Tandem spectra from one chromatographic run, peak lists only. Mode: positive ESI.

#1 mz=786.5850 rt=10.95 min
(241.2151 7)
(281.1089 10)
(305.2121 7)
(337.1467 8)
(447.3586 6)
(674.4609 9)
(783.5458 8)
(784.5654 9)
(784.6249 6)
(786.5820 100)

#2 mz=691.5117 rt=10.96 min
(197.0794 4)
(252.1662 4)
(577.3619 9)
(577.4016 6)
(578.3828 6)
(579.3943 16)
(580.3938 9)
(688.5844 4)
(689.4936 57)
(691.5090 100)

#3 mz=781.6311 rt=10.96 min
(184.0715 14)
(247.1556 14)
(290.1419 26)
(292.1467 14)
(308.1577 13)
(316.1196 16)
(318.1284 30)
(334.1300 10)
(336.1436 100)
(337.1410 13)

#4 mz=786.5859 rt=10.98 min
(244.1348 5)
(269.0969 5)
(279.0892 11)
(281.0970 8)
(336.1457 6)
(337.1544 6)
(531.4102 5)
(674.4562 5)
(784.5750 17)
(786.5863 100)

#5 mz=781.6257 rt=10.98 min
(184.0735 25)
(244.1357 49)
(246.1531 57)
(247.1513 25)
(290.1378 69)
(297.0992 21)
(336.1426 100)
(337.1425 45)
(411.4609 19)
(429.2625 17)

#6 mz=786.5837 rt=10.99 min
(246.1418 6)
(290.1461 5)
(369.2230 6)
(382.3224 5)
(491.3828 6)
(533.4251 6)
(593.2769 6)
(673.4439 7)
(784.5671 20)
(786.5865 100)

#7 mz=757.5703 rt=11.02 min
(277.2188 6)
(309.2630 5)
(337.2149 6)
(400.9901 6)
(515.2943 6)
(645.4402 5)
(727.5162 5)
(741.5872 8)
(755.5490 6)
(757.5690 100)

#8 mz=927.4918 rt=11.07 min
(235.1993 17)
(339.2852 16)
(357.0697 16)
(491.3803 15)
(589.1697 70)
(648.1846 100)
(649.2158 41)
(650.1741 15)
(651.1746 31)
(652.1677 19)

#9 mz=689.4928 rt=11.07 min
(229.1872 17)
(241.0717 14)
(297.1367 16)
(351.2104 17)
(465.2616 28)
(466.2690 16)
(577.3735 59)
(578.3796 19)
(635.4474 14)
(689.4973 100)

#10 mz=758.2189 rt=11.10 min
(239.0924 30)
(282.0456 18)
(299.0599 100)
(300.0630 25)
(301.0564 17)
(355.0717 25)
(359.0260 62)
(415.0349 69)
(416.0367 30)
(429.0851 21)

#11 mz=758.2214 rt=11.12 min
(225.0446 23)
(239.0956 19)
(281.0498 28)
(299.0608 100)
(300.0638 22)
(342.0157 18)
(355.0693 38)
(356.0668 19)
(359.0256 52)
(415.0391 43)

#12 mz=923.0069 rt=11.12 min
(316.0847 23)
(355.0674 38)
(556.2227 20)
(641.2915 22)
(831.5532 21)
(918.5825 59)
(919.5778 61)
(919.6583 23)
(920.5513 24)
(923.0160 100)

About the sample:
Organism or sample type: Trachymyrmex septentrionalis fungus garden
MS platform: maXis
Run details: material: fungus garden; method: C18 reversed phase, ESI, maXis Q-TOF; extract: dichloromethane/methanol
Title: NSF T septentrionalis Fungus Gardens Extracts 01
